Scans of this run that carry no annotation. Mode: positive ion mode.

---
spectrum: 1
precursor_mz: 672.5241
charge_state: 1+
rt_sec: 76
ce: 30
mz: [59.0334,89.0600,133.0855,214.2436,217.8866,225.2516,302.7966,429.3794]
intensity: [24,100,58,24,25,23,43,27]

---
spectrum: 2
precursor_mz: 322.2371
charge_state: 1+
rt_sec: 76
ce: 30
mz: [77.9281,100.0363,144.1683,198.0480,274.8109,302.7953]
intensity: [60,74,63,60,71,100]

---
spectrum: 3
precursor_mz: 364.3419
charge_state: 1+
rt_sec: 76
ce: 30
mz: [57.0940,75.5170,104.3911,111.2735,133.0413,214.5976]
intensity: [21,23,24,23,26,100]

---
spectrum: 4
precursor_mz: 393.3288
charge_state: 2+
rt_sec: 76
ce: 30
mz: [58.8018,61.9954,63.4433,74.8252,158.4498,197.5650,213.9906,214.0032,268.5435,279.9479,393.3287,513.4582,545.8865,559.8652]
intensity: [9,11,7,9,9,7,14,23,8,9,100,8,8,8]

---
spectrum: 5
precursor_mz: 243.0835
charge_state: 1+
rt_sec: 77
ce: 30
mz: [96.8658,101.8490,110.8587,165.1930,165.8758,226.0805,243.0833]
intensity: [27,29,33,29,24,100,88]

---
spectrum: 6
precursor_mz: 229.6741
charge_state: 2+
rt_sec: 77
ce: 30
mz: [53.5076,69.5128,76.0736,86.9397,192.1380,208.9441,211.9806,211.9936,229.6740,293.4220,302.7974,352.8629,405.8784,442.1190]
intensity: [6,5,6,5,6,6,25,20,100,6,12,6,7,7]

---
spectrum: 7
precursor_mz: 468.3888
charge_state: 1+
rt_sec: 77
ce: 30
mz: [61.0772,62.0584,80.9120,89.0601,101.9396,133.0856,211.2105,211.2232,234.0190,302.7966]
intensity: [14,14,13,33,14,19,44,100,17,30]

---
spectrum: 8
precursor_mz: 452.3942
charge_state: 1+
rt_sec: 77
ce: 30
mz: [66.0738,77.0469,89.0601,133.0856,179.0760,180.9972,206.0688,440.0600]
intensity: [56,48,70,100,56,48,48,60]

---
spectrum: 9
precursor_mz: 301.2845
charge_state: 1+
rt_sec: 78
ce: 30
mz: [55.9938,62.0618,104.8795,177.2011,194.1510,205.8913,211.1310,211.1440,240.2319,289.2418]
intensity: [14,16,10,12,12,11,52,57,100,12]

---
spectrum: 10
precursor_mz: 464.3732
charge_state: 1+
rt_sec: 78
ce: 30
mz: [63.0664,111.8528,212.7940,223.9754,267.0150,268.1933,290.3503,302.7922,329.1271]
intensity: [16,14,100,15,17,16,16,23,17]

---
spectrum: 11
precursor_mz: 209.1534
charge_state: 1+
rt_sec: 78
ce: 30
mz: [84.9600,103.1410,121.9483,153.1268,171.0040,209.1535]
intensity: [33,12,10,13,12,100]

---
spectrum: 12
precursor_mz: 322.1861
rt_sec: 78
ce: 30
mz: [88.9831,150.9462,210.7984,302.7913]
intensity: [69,74,80,100]

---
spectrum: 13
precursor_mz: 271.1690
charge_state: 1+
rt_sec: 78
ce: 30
mz: [103.9303,155.0993,164.8335,166.9891,177.9682,212.9890,271.1686]
intensity: [13,12,12,13,14,74,100]

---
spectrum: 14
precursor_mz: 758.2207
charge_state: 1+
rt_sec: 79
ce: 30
mz: [79.9888,99.9356,126.0222,161.1376,214.2556,447.8752,740.1092]
intensity: [22,25,25,22,100,23,31]

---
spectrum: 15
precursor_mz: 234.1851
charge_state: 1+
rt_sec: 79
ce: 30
mz: [73.0288,105.0520,109.0219,145.8311,155.8912,188.0913,213.9465,234.1848]
intensity: [13,8,7,8,8,11,37,100]

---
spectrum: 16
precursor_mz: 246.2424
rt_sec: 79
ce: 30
mz: [105.9600,211.0016,211.0139,220.2607,246.2420]
intensity: [15,57,100,14,83]

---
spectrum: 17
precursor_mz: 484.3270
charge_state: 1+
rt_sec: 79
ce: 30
mz: [58.9307,114.0074,215.0114,215.0242,298.8723,302.7921,314.2531,317.1384,351.7870,364.8798,388.1029,466.5549]
intensity: [36,34,64,100,39,50,34,34,50,34,38,38]

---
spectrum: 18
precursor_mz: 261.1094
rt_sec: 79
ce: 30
mz: [74.0540,86.0454,127.0551,157.9406,175.9654,179.1649,198.0297,212.2039,216.1243,261.1093]
intensity: [19,18,18,19,18,20,18,100,23,28]

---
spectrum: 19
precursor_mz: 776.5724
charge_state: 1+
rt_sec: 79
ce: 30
mz: [67.0630,89.0601,302.7944,535.5934,701.9982,746.9422]
intensity: [20,24,100,20,29,22]

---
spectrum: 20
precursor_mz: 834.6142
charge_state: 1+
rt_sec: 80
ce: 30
mz: [61.9457,198.0258,201.0582,213.7690,222.7602,302.7833,302.8025,388.0327,555.2211,667.3660,768.6654]
intensity: [22,24,22,100,23,30,25,25,27,25,23]

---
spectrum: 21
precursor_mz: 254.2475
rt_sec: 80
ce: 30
mz: [77.0032,87.0443,115.8566,182.1839,212.1008,254.2471]
intensity: [19,23,21,21,19,100]

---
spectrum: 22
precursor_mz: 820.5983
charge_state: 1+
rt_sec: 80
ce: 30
mz: [213.8331,380.8947,423.9117,448.1189,514.4283,537.2762,747.5222,757.2944]
intensity: [100,21,23,21,21,23,22,23]

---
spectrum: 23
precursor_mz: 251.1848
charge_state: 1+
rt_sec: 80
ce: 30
mz: [59.0498,69.0983,127.0173,227.9069]
intensity: [100,48,41,48]

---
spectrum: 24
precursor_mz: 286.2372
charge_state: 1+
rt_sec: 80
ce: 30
mz: [60.0056,61.9881,142.8880,146.9229,172.1163,254.1116]
intensity: [33,33,32,32,31,100]

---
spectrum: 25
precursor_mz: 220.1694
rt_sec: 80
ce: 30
mz: [101.9181,176.0622,184.9080,211.7642,220.1692]
intensity: [7,7,7,62,100]

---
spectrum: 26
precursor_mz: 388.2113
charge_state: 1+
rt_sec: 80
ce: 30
mz: [89.0601,216.1038,217.8363,302.7965,339.1801]
intensity: [100,58,65,94,62]

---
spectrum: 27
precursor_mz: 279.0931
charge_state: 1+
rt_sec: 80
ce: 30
mz: [100.8630,125.8948,125.8998,146.9820,214.8772,214.8896,219.0571,279.0930]
intensity: [5,6,6,7,13,19,7,100]

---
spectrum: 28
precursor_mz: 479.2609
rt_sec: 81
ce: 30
mz: [70.0988,115.1287,147.0450,200.9612,213.0807,341.1788,356.9809,406.0015,451.7997,479.2595]
intensity: [23,25,24,24,100,24,36,22,27,67]

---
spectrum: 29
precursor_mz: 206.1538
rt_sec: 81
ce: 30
mz: [50.9565,58.9560,183.0377,206.1537]
intensity: [5,5,10,100]

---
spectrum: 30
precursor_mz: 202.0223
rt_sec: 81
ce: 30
mz: [56.0328,61.9980,126.1102,126.1162,135.9780,149.0959,167.1064,170.1176,171.8560,179.0063,202.0225]
intensity: [10,14,10,9,10,22,28,12,11,100,39]

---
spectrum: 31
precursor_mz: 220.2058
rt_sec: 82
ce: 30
mz: [57.0105,164.8871,176.8496,220.2057]
intensity: [6,5,5,100]

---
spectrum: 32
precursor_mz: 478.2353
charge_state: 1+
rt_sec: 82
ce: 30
mz: [119.0854,134.0467,166.0524,192.2080,218.0390,219.0551,302.7971,369.9536,396.1151]
intensity: [79,64,60,61,60,56,100,59,60]

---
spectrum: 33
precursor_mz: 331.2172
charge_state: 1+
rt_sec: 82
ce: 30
mz: [53.9598,80.0046,82.0587,95.9217,256.9137,261.3156,271.0355,302.7938,324.9351,331.2167]
intensity: [16,12,13,20,15,16,13,27,14,100]

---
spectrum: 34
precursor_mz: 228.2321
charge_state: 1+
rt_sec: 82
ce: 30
mz: [86.0649,106.0788,117.9404,137.9863,149.0593,163.9647,186.9813,205.0384,214.7624,217.8234,228.2316]
intensity: [24,20,21,23,39,39,38,21,81,22,100]

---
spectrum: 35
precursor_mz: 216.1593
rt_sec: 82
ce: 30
mz: [65.0366,133.1405,178.8529,193.0217,199.0963,199.8537,206.2165]
intensity: [57,60,48,100,87,56,50]

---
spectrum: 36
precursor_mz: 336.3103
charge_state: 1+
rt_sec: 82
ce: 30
mz: [60.0813,89.0599,90.9845,137.8524,151.0968,186.9742,202.0512,215.0741,215.0861,235.2454,252.7896,297.3557]
intensity: [96,65,45,49,68,45,48,100,88,44,45,51]

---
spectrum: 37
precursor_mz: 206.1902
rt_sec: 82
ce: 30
mz: [64.0970,128.8963,188.1062,206.1900]
intensity: [8,9,12,100]

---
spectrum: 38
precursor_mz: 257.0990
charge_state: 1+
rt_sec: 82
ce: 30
mz: [58.0575,86.1002,118.0223,125.1185,153.0783,175.2228,212.0592,212.0720,240.0961,252.8005,257.0983]
intensity: [21,18,20,20,18,24,74,77,83,21,100]

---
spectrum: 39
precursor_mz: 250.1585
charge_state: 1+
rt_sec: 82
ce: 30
mz: [106.0708,118.0650,250.1585]
intensity: [8,9,100]

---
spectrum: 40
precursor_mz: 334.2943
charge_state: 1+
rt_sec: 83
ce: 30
mz: [50.9674,62.0046,65.9619,88.0318,124.0219,150.9998,154.8969,193.1389,310.6782]
intensity: [85,93,85,77,100,84,83,78,89]

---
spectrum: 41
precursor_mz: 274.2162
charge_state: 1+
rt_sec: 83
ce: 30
mz: [51.8644,66.8756,67.7826,70.3687,78.6746,82.1834,95.1602,109.2582,111.3896,113.7347,122.0156,192.6525,212.3611,274.2165]
intensity: [13,13,14,16,15,13,15,15,14,14,14,17,100,90]

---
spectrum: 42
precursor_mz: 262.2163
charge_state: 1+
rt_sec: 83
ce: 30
mz: [90.9768,169.8640,221.1170,262.2160]
intensity: [22,14,20,100]

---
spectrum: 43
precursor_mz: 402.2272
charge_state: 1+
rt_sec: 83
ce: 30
mz: [60.0815,72.0678,89.9635,137.8746,213.2498,213.2620,215.1332,302.7959]
intensity: [57,19,19,21,42,100,21,34]

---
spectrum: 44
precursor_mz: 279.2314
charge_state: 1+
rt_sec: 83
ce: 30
mz: [67.9597,111.0744,135.9920,155.0534,182.8541,214.8906]
intensity: [28,27,30,26,28,100]

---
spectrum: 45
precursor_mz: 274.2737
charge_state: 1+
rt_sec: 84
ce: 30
mz: [76.0313,129.1455,199.8815,266.8401,274.2733]
intensity: [2,3,3,2,100]

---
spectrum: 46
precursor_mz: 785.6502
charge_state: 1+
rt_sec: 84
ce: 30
mz: [62.0351,118.0430,130.1122,147.0688,211.9133,302.7913,454.1174,476.7235,537.3563,770.4103,785.6466]
intensity: [21,11,11,14,100,25,15,13,14,15,15]

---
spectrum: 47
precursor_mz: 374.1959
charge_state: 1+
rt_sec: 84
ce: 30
mz: [50.9728,112.9030,144.9857,163.0751,208.1354,212.2667,290.9646,302.7921,368.9057]
intensity: [58,53,53,64,62,93,76,100,59]

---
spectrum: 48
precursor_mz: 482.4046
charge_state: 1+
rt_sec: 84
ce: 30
mz: [50.9738,89.0601,133.0856,157.0713,165.1293,192.9672,211.8299,211.8397,211.8516,227.1086,294.8740,302.7950,372.9592,417.9548]
intensity: [10,58,29,13,12,12,20,100,20,12,12,34,15,12]

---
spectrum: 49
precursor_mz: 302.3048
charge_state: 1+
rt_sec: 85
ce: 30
mz: [90.0795,122.9267,127.0210,134.8883,179.0081,195.1076,302.3041]
intensity: [12,15,15,15,14,12,100]

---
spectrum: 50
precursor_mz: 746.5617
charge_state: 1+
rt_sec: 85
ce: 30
mz: [89.0600,133.0858,302.7850,384.3231,409.0633,455.8274,492.9789,510.8541,620.1793,701.2175]
intensity: [100,89,89,38,37,36,33,33,34,42]

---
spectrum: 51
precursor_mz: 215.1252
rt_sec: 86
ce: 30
mz: [129.1336,143.1402,192.1436,215.1247]
intensity: [12,12,13,100]

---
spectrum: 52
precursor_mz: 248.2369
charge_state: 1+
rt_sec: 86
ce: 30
mz: [54.0592,105.0948,150.9344,163.0698,192.0008,214.7658,217.0808,219.8455,248.2369]
intensity: [14,11,13,13,13,13,13,12,100]

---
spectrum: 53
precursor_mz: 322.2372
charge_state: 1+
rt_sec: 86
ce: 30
mz: [63.6728,66.9946,138.4747,171.1376,210.5889,210.6021,214.5430,302.7952]
intensity: [9,8,8,9,22,100,10,29]

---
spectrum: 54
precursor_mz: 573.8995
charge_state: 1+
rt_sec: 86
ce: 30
mz: [85.0013,102.0043,109.8541,113.0424,302.7770,302.7947,324.3328,505.5758]
intensity: [23,22,24,23,29,100,26,27]

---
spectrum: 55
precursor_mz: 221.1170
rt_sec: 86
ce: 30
mz: [50.0638,55.9911,62.0747,102.8535,161.0959,165.0541,186.0755,221.1161]
intensity: [36,33,42,33,74,48,39,100]

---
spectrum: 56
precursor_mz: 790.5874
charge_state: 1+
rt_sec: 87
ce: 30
mz: [62.0283,77.9746,89.0601,133.0857,212.1307,212.1408,302.7820,302.7984,399.3444,438.8919,481.9230,646.7417,747.7219,762.3873]
intensity: [15,13,39,24,16,100,15,19,14,15,14,14,14,16]

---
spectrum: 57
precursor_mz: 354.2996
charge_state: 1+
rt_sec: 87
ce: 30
mz: [53.8544,58.2806,63.6088,77.2557,84.6158,93.4861,141.4649,157.8033,197.5093,198.5322,214.6069,232.6774,262.7737,302.7908]
intensity: [37,37,38,41,37,36,43,41,49,40,100,45,45,60]

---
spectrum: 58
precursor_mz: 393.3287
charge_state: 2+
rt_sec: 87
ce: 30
mz: [62.1400,74.8706,90.1191,120.8987,125.6087,245.0741,302.7900,386.3451,393.3286,445.4575,551.4819,645.4319,646.3310,700.9611]
intensity: [7,4,4,4,4,4,18,4,100,4,4,4,4,8]

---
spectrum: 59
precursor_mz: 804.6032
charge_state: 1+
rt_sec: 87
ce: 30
mz: [87.9321,89.0601,118.9084,119.9738,130.1570,133.0856,173.1487,270.3107,283.8561,431.3370,500.1817,742.2416]
intensity: [59,100,64,63,54,76,57,58,57,61,74,75]

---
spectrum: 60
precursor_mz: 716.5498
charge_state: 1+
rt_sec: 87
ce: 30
mz: [55.9909,61.9910,89.0600,105.9625,133.0856,198.8416,255.2505,440.9804,444.9289,448.0342,633.8454]
intensity: [27,34,100,27,44,24,25,32,30,26,31]

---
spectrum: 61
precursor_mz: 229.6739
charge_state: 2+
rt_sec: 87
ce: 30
mz: [58.1853,62.0021,62.6592,86.5946,88.1141,116.2591,213.4773,213.4965,229.6739,291.2958,302.7221,302.7965,341.4310,363.7968]
intensity: [8,7,7,7,7,7,8,28,100,7,7,8,7,7]

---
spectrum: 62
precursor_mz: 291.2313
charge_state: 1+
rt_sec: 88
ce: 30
mz: [56.9604,66.9143,251.8132,263.7209,291.2324]
intensity: [74,80,100,78,80]

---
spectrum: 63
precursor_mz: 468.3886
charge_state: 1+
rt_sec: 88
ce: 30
mz: [62.0583,87.8746,89.0600,133.0855,176.2191,211.2119,211.2217,211.2367,302.7941]
intensity: [15,10,29,12,11,21,100,22,24]

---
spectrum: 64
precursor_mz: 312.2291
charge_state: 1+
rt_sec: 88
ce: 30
mz: [98.9844,118.0169,139.9209,143.1218,155.0462,199.2486,274.9977,302.7948,308.2112]
intensity: [100,22,22,24,30,23,23,53,28]

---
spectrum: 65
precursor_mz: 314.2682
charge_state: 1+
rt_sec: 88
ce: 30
mz: [51.5221,54.8514,63.2679,63.8052,63.8435,66.6023,69.9743,107.9098,118.4675,211.2871,214.5913,214.6031,234.3895,302.7927]
intensity: [26,28,32,27,31,30,30,31,27,29,62,100,32,35]

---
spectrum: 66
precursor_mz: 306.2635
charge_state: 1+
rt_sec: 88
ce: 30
mz: [52.9151,61.8949,62.0247,73.0652,298.7415,302.7876]
intensity: [38,32,39,100,32,52]

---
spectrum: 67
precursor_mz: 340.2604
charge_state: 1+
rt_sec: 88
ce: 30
mz: [61.9901,74.0970,76.0207,78.0399,226.8459,273.1326,302.7991]
intensity: [12,100,9,9,12,12,14]

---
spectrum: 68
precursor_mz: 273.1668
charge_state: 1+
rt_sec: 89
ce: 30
mz: [52.9569,57.9815,159.1053,175.9991,255.1740,273.1666]
intensity: [9,11,11,10,12,100]

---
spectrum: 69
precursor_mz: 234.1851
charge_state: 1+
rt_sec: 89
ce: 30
mz: [73.0290,76.8870,86.9498,90.1048,94.0304,145.8670,181.8196,234.1850]
intensity: [11,9,8,8,9,8,11,100]

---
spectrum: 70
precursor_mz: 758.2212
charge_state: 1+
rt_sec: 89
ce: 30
mz: [62.0848,105.0619,270.9335,299.0610,302.7870,446.2709,482.7397]
intensity: [51,28,35,38,100,42,39]

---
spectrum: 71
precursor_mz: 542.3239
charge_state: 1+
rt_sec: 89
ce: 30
mz: [62.0315,76.0758,106.1419,184.0729,212.0178,212.0305,233.1869,251.1196,289.9403,302.7982,340.9569,345.3012,357.1217,536.5063]
intensity: [33,22,23,73,72,100,26,24,25,25,25,24,22,26]

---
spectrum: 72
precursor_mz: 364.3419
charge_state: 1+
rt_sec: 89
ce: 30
mz: [62.0728,81.9856,100.1178,125.0569,155.8120,159.9334,210.9026,250.9837,302.7841,302.8028]
intensity: [10,7,8,9,8,8,100,9,17,15]

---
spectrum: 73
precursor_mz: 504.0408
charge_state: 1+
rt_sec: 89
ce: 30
mz: [55.9153,77.0148,77.0679,175.8725,191.2420,228.7917,247.3079,302.7899,346.0252,421.8779,473.3965,487.0121]
intensity: [69,66,62,73,65,69,71,100,71,75,84,94]

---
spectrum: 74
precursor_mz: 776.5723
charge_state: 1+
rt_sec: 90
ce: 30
mz: [85.1099,89.0600,142.0842,302.7930,332.7952,341.7652,368.2229,393.2148]
intensity: [41,97,44,100,50,51,50,56]

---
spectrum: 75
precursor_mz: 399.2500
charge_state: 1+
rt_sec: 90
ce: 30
mz: [63.0907,81.0170,92.0093,138.8258,140.0069,185.8319,302.7923,386.6658]
intensity: [53,57,52,59,52,52,100,56]

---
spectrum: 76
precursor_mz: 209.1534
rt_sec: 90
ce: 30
mz: [69.2352,69.3420,72.2765,76.2806,84.2800,84.9601,91.1422,99.1910,121.2050,144.7948,209.1531]
intensity: [29,27,31,31,33,100,33,30,32,30,86]

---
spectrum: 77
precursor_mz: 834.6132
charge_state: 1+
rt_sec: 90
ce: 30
mz: [62.0086,80.9542,89.0600,131.0698,133.0856,142.8640,143.0552,213.1199,213.1298,236.7778,302.7901,481.8709]
intensity: [22,18,35,16,17,15,17,19,100,18,26,18]

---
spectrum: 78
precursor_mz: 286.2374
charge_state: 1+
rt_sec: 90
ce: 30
mz: [50.0044,58.2563,58.7703,77.7162,88.1183,154.4617,191.3599,214.5966,242.4022]
intensity: [35,31,31,35,32,31,29,100,31]

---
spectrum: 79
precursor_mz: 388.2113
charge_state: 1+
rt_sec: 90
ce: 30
mz: [58.8877,89.0123,110.9275,163.0751,302.7991]
intensity: [26,22,25,74,100]

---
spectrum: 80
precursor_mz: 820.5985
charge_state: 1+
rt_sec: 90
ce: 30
mz: [89.0599,186.8101,213.9485,254.9526,277.8994,289.0951,297.8701,313.3237,333.6697,404.3677,449.2779,602.9860,667.4213,685.4764]
intensity: [51,24,100,27,27,27,30,29,27,26,29,30,31,30]

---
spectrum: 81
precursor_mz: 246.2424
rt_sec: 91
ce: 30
mz: [55.0836,86.1164,88.1107,115.9269,124.0827,124.1550,189.1597,208.1872,214.2511,246.2424]
intensity: [13,12,11,13,11,13,13,13,49,100]

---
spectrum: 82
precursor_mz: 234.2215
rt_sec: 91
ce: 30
mz: [58.0459,234.2211]
intensity: [14,100]

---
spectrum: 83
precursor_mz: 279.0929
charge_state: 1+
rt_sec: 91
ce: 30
mz: [88.1219,149.0227,197.1944,232.9077,279.0930]
intensity: [5,10,6,6,100]

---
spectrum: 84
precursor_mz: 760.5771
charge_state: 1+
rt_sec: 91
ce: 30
mz: [62.0544,77.8884,89.0601,133.0858,137.0909,190.1366,200.8363,302.7833,302.8001,428.3472,524.5998,606.4937]
intensity: [59,42,100,69,47,43,45,88,78,43,47,51]

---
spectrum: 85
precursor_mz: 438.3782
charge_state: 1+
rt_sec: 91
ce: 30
mz: [75.0462,89.0600,95.0850,132.9654,133.0860,154.9700,167.8416,206.0150,219.7862,220.2736,272.7129,302.8010,323.1833]
intensity: [58,100,53,48,73,59,50,50,46,49,49,56,56]

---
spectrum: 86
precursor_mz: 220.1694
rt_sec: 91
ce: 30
mz: [82.9510,86.8826,161.9168,188.8218,220.1692]
intensity: [8,9,8,9,100]

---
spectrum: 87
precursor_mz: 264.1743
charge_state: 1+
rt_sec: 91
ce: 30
mz: [62.0064,72.8880,83.0895,87.9900,105.0718,118.0651,264.1741]
intensity: [6,6,6,6,6,14,100]

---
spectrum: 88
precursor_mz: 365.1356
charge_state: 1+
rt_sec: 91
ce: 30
mz: [52.9540,135.0002,147.8446,215.0901,288.9491,313.8566,337.8385,365.1353]
intensity: [6,6,7,25,7,6,6,100]

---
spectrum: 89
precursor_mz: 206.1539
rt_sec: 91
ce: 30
mz: [50.9771,61.9117,88.1078,150.9184,166.8931,179.1642,183.0377,206.1537]
intensity: [5,5,6,6,5,7,10,100]

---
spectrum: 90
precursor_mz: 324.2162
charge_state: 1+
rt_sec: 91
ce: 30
mz: [116.1264,227.9111,294.2257,302.7846,305.8660]
intensity: [76,100,97,90,87]

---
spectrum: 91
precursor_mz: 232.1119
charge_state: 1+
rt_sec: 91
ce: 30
mz: [55.9139,56.0273,104.0459,115.0468,176.9320,201.0871,214.8889,232.1118]
intensity: [8,8,8,10,8,10,30,100]

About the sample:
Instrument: Thermo Q Exactive HF-X Orbitrap
Preparation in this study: Cells treated 24 h, MTBE/methanol lipid extraction with SPLASH LIPIDOMIX internal standard; reversed phase C30 LC, Q Exactive HF-X, polarity switching, MS 200-1400 m/z.
This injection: run type: pooled QC; method: data-dependent MS2, positive mode; chromatography: Reversed phase; Thermo Accucore C30 (150 x 2.1mm,2.6um); material: Hep3B Cells
Data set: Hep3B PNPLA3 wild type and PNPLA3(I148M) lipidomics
